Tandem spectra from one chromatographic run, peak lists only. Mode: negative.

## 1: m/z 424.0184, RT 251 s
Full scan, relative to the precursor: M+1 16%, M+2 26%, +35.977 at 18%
- +++ [>30%]: 130.0870
- + [<10%]: 59.0137 / 156.9928 / 228.0614

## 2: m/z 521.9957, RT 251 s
- +++ [>30%]: 130.0870 / 228.0635
- ++ [10-30%]: 156.9910
- + [<10%]: 59.0137

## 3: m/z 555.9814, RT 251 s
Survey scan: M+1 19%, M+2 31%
- +++ [>30%]: 164.0709 / 262.0449
- ++ [10-30%]: 130.0870 / 156.9928 / 228.0635
- + [<10%]: 59.0137

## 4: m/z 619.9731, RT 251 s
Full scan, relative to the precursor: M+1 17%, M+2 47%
- +++ [>30%]: 130.0854 / 156.9910 / 228.0614
- ++ [10-30%]: 164.0709
- + [<10%]: 59.0115 / 262.0449 / 326.0392

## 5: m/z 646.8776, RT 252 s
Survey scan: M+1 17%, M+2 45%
- +++ [>30%]: 156.9893
- ++ [10-30%]: 254.9692
- + [<10%]: 59.0148 / 228.0635 / 352.9414

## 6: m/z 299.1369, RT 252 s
- +++ [>30%]: 130.0854

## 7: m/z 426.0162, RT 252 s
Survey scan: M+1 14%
- +++ [>30%]: 130.0870
- + [<10%]: 59.0148 / 131.0890 / 132.9440 / 228.0678 / 241.0365

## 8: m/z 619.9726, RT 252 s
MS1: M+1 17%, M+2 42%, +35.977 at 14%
- +++ [>30%]: 156.9910 / 228.0635
- ++ [10-30%]: 130.0870
- + [<10%]: 59.0137 / 326.0443

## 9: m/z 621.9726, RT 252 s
- +++ [>30%]: 228.0635
- ++ [10-30%]: 130.0870 / 156.9910 / 230.0647
- + [<10%]: 59.0115 / 132.9472 / 158.9868 / 229.0683 / 326.0418

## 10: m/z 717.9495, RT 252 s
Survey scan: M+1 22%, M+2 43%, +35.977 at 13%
- +++ [>30%]: 228.0635
- ++ [10-30%]: 130.0854 / 156.9910 / 326.0367 / 424.0151
- + [<10%]: 254.9670 / 352.9440

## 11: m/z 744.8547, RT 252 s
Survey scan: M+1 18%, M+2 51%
- +++ [>30%]: 156.9910 / 254.9647 / 352.9467
- ++ [10-30%]: 450.9239
- + [<10%]: 59.0137 / 228.0614

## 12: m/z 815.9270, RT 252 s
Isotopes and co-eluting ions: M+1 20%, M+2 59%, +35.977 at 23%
- +++ [>30%]: 156.9910 / 228.0635 / 326.0367 / 352.9387 / 424.0151
- ++ [10-30%]: 254.9692 / 450.9179 / 521.9857
- + [<10%]: 130.0870

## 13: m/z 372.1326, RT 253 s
- +++ [>30%]: 116.0497 / 130.0888 / 203.0863 / 241.0346
- ++ [10-30%]: 74.0280 / 159.0969
- + [<10%]: 59.0170 / 130.0648 / 142.0579 / 142.0696 / 186.0502 / 241.0586

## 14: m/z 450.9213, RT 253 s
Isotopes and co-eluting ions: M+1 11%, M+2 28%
- +++ [>30%]: 59.0127 / 156.9895

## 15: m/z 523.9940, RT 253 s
- +++ [>30%]: 130.0872 / 228.0660
- ++ [10-30%]: 156.9912 / 230.0629
- + [<10%]: 59.0138 / 132.9442 / 158.9905

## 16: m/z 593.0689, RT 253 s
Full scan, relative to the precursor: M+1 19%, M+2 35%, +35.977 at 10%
- +++ [>30%]: 130.0872 / 228.0660 / 299.1360
- + [<10%]: 156.9895 / 230.0586 / 300.1381

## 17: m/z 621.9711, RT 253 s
- +++ [>30%]: 130.0872 / 228.0638
- ++ [10-30%]: 156.9895 / 230.0608 / 299.1409
- + [<10%]: 59.0138 / 158.9870 / 229.0644 / 326.0321

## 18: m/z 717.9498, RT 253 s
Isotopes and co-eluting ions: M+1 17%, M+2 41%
- +++ [>30%]: 228.0638
- ++ [10-30%]: 130.0856 / 156.9895 / 326.0346 / 424.0128
- + [<10%]: 254.9718 / 352.9419

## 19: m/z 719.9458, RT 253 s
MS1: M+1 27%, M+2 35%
- +++ [>30%]: 156.9912 / 228.0638
- ++ [10-30%]: 130.0872 / 230.0608 / 326.0346 / 424.0157 / 426.0174
- + [<10%]: 158.9870 / 229.0686 / 254.9628 / 328.0395 / 352.9445 / 354.9377

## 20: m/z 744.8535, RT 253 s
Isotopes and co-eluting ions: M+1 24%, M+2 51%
- +++ [>30%]: 156.9895 / 352.9445
- ++ [10-30%]: 254.9696 / 450.9185
- + [<10%]: 59.0138 / 228.0638

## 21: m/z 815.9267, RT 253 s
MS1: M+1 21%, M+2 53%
- +++ [>30%]: 156.9877 / 228.0617 / 352.9445 / 424.0128
- ++ [10-30%]: 254.9696 / 326.0397 / 450.9215 / 521.9929
- + [<10%]: 130.0856

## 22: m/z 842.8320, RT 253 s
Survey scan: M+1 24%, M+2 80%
- +++ [>30%]: 156.9912 / 352.9445 / 450.9155
- ++ [10-30%]: 228.0638 / 254.9673 / 548.8931
- + [<10%]: 424.0157

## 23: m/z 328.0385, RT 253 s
- +++ [>30%]: 130.0888
- + [<10%]: 59.0159 / 132.0966

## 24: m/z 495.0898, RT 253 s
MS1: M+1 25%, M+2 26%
- +++ [>30%]: 130.0872
- ++ [10-30%]: 299.1409
- + [<10%]: 228.0596

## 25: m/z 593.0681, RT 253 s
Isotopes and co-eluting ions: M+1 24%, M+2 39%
- +++ [>30%]: 130.0872 / 228.0638 / 299.1360
- + [<10%]: 156.9912

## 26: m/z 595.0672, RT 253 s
- +++ [>30%]: 130.0872 / 228.0638 / 241.0368 / 299.1384 / 339.0120
- ++ [10-30%]: 230.0629 / 301.1346
- + [<10%]: 131.0908 / 132.9474 / 156.9842 / 203.0843 / 204.0285 / 301.0565 / 340.0088

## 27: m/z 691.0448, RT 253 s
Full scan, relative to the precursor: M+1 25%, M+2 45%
- +++ [>30%]: 228.0617 / 299.1360
- ++ [10-30%]: 130.0840 / 156.9912 / 326.0422
- + [<10%]: 333.1235 / 397.1111

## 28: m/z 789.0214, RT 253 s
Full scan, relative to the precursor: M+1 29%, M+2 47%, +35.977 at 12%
- +++ [>30%]: 228.0617 / 299.1384 / 495.0867
- ++ [10-30%]: 130.0888 / 156.9895 / 326.0422 / 397.1111 / 424.0128
- + [<10%]: 593.0640

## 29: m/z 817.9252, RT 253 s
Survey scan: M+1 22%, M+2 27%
- +++ [>30%]: 156.9912 / 228.0638 / 424.0157 / 426.0145
- ++ [10-30%]: 130.0856 / 230.0629 / 254.9696 / 299.1336 / 326.0397 / 328.0395 / 352.9419 / 354.9430 / 522.0025 / 524.0045

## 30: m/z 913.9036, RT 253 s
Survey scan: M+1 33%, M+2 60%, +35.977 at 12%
- +++ [>30%]: 228.0638 / 326.0397 / 352.9419 / 424.0157 / 521.9929
- ++ [10-30%]: 156.9912 / 450.9215 / 619.9677
- + [<10%]: 254.9673 / 426.0145 / 522.9982 / 548.8865 / 717.9359

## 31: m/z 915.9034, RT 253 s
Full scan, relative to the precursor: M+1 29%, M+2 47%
- +++ [>30%]: 228.0638 / 352.9419 / 424.0186 / 426.0087 / 450.9275 / 521.9961 / 523.9916
- ++ [10-30%]: 156.9912 / 326.0397 / 354.9404 / 452.9169 / 619.9887 / 621.9565
- + [<10%]: 426.8676

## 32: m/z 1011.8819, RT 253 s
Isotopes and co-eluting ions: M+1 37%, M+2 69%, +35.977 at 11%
- +++ [>30%]: 352.9498 / 424.0128 / 450.9155 / 521.9896 / 619.9677 / 717.9471
- ++ [10-30%]: 228.0660 / 326.0422 / 548.8898 / 646.8784
- + [<10%]: 130.0856 / 156.9895 / 426.0145 / 815.9274

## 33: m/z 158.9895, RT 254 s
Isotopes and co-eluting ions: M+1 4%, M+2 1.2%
- +++ [>30%]: 59.0159
- + [<10%]: 61.0177

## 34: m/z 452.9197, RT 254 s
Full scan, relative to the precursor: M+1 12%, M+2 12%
- +++ [>30%]: 59.0138 / 156.9895
- ++ [10-30%]: 158.9870

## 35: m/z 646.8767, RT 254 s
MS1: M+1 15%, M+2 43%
- +++ [>30%]: 156.9895
- ++ [10-30%]: 254.9651
- + [<10%]: 59.0159 / 352.9392

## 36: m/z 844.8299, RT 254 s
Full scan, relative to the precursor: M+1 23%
- +++ [>30%]: 156.9895 / 254.9628 / 352.9419 / 354.9404 / 450.9125 / 452.9199
- ++ [10-30%]: 158.9905 / 256.9681 / 550.8997
- + [<10%]: 59.0138 / 353.9457 / 490.8531 / 548.8931 / 588.8250

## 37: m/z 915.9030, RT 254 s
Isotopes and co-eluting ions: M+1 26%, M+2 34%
- +++ [>30%]: 156.9895 / 228.0638 / 254.9673 / 326.0397 / 352.9392 / 354.9483 / 424.0157 / 426.0087 / 450.9125 / 452.9199 / 521.9961 / 523.9980 / 621.9741
- ++ [10-30%]: 619.9747

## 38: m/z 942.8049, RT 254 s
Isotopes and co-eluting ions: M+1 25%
- +++ [>30%]: 156.9912 / 352.9392 / 354.9404 / 450.9185 / 452.9169 / 548.8997 / 550.8865
- ++ [10-30%]: 254.9696 / 646.8713 / 648.8705
- + [<10%]: 256.9704 / 353.9404 / 588.8386 / 686.7984

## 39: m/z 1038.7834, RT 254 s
- +++ [>30%]: 352.9445 / 450.9245 / 548.8931 / 646.8784
- ++ [10-30%]: 156.9912 / 354.9377 / 744.8431
- + [<10%]: 254.9651 / 452.9169 / 549.9009 / 550.8997 / 647.8580 / 648.8598 / 842.8204

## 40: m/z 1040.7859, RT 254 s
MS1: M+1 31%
- +++ [>30%]: 352.9419 / 450.9215 / 452.9109 / 548.8865 / 550.8931 / 646.8713 / 648.8741
- ++ [10-30%]: 156.9895 / 354.9457 / 744.8584 / 746.8424
- + [<10%]: 254.9673 / 451.9246 / 844.8204

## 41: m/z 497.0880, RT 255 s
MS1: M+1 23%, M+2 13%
- +++ [>30%]: 130.0888 / 241.0346
- ++ [10-30%]: 164.0657 / 203.0802 / 299.1360
- + [<10%]: 131.0924 / 147.0464 / 204.0185 / 228.0660 / 242.0435 / 301.1273

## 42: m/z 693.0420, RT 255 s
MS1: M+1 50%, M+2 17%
- +++ [>30%]: 130.0856 / 228.0638 / 299.1360 / 339.0146
- ++ [10-30%]: 156.9912 / 230.0565 / 241.0390 / 301.0614 / 301.1321 / 436.9950
- + [<10%]: 131.0892 / 132.9458 / 301.0443 / 326.0473

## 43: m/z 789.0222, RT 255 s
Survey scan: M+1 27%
- +++ [>30%]: 228.0638 / 299.1336
- ++ [10-30%]: 326.0371 / 397.1111 / 424.0215 / 495.0929
- + [<10%]: 130.0856 / 156.9912 / 394.8825 / 593.0605

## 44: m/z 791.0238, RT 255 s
- +++ [>30%]: 228.0660 / 299.1360
- ++ [10-30%]: 156.9895 / 230.0586 / 326.0397 / 339.0120 / 397.1111 / 424.0186 / 436.9920 / 495.0867 / 497.0803
- + [<10%]: 130.0824 / 301.1346 / 328.0421

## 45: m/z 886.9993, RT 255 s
- +++ [>30%]: 228.0638 / 299.1360 / 424.0215 / 495.0836 / 593.0605
- ++ [10-30%]: 156.9912 / 326.0397 / 352.9445 / 397.1083 / 521.9897 / 691.0434
- + [<10%]: 130.0856 / 425.0203 / 492.8600

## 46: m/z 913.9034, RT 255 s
- +++ [>30%]: 228.0638 / 352.9445 / 424.0157 / 521.9929
- ++ [10-30%]: 156.9930 / 326.0397 / 450.9275 / 619.9642
- + [<10%]: 130.0872 / 254.9651 / 495.0929 / 548.8898 / 717.9622

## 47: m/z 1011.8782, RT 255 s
- +++ [>30%]: 424.0186 / 450.9245 / 521.9993 / 619.9712 / 717.9585
- ++ [10-30%]: 156.9912 / 228.0681 / 326.0321 / 352.9445 / 548.9062 / 646.8713
- + [<10%]: 130.0872 / 254.9628 / 815.9315

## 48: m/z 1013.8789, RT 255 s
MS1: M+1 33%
- +++ [>30%]: 424.0186 / 452.9229 / 521.9897 / 523.9852 / 619.9747 / 621.9706 / 719.9402
- ++ [10-30%]: 228.0638 / 352.9419 / 354.9430 / 426.0232 / 450.9215 / 648.8777 / 717.9509

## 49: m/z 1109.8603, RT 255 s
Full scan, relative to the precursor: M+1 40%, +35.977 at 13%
- +++ [>30%]: 352.9498 / 424.0186 / 450.9245 / 521.9897 / 548.9030 / 619.9677 / 717.9660 / 815.9315
- ++ [10-30%]: 326.0346 / 523.9852 / 621.9636 / 646.8748 / 744.8622 / 913.9050

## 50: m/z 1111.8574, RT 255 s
- +++ [>30%]: 424.0099 / 450.9185 / 521.9961 / 523.9884 / 619.9782 / 621.9670 / 717.9434 / 719.9515 / 817.9154
- ++ [10-30%]: 548.9062 / 550.8931 / 648.8777 / 815.9073 / 915.8898

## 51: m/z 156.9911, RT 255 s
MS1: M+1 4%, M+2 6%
- +++ [>30%]: 59.0181

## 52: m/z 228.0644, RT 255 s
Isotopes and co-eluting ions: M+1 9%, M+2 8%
- +++ [>30%]: 130.0872
- + [<10%]: 59.0138

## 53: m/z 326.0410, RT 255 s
- +++ [>30%]: 130.0872
- + [<10%]: 59.0149

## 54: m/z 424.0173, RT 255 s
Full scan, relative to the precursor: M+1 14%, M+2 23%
- +++ [>30%]: 130.0872
- + [<10%]: 59.0138 / 228.0618

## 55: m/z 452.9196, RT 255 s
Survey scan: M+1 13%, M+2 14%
- +++ [>30%]: 59.0138 / 156.9895
- ++ [10-30%]: 130.0888 / 158.9888

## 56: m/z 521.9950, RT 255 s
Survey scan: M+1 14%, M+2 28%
- +++ [>30%]: 130.0872 / 228.0639
- ++ [10-30%]: 156.9913
- + [<10%]: 59.0127

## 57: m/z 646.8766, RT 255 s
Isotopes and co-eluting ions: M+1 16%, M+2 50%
- +++ [>30%]: 156.9895
- ++ [10-30%]: 254.9651
- + [<10%]: 59.0138 / 352.9393

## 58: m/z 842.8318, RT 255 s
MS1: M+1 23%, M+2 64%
- +++ [>30%]: 156.9913 / 352.9419 / 450.9216
- ++ [10-30%]: 254.9696
- + [<10%]: 548.8965

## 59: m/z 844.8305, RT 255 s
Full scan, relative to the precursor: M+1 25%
- +++ [>30%]: 156.9913 / 352.9446 / 354.9431 / 450.9186 / 452.9200
- ++ [10-30%]: 254.9651 / 550.8932
- + [<10%]: 158.9870 / 256.9727 / 353.9510 / 490.8594 / 548.8932 / 588.8251

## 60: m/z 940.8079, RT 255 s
- +++ [>30%]: 352.9419 / 450.9246 / 548.8932
- ++ [10-30%]: 156.9948 / 254.9651 / 646.8714
- + [<10%]: 354.9404 / 452.9170

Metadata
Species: Homo sapiens
Instrument: ABI Sciex 6600 TripleTOF
Material: Cultured cells
Genotype: circLARP2 knockout
Strain: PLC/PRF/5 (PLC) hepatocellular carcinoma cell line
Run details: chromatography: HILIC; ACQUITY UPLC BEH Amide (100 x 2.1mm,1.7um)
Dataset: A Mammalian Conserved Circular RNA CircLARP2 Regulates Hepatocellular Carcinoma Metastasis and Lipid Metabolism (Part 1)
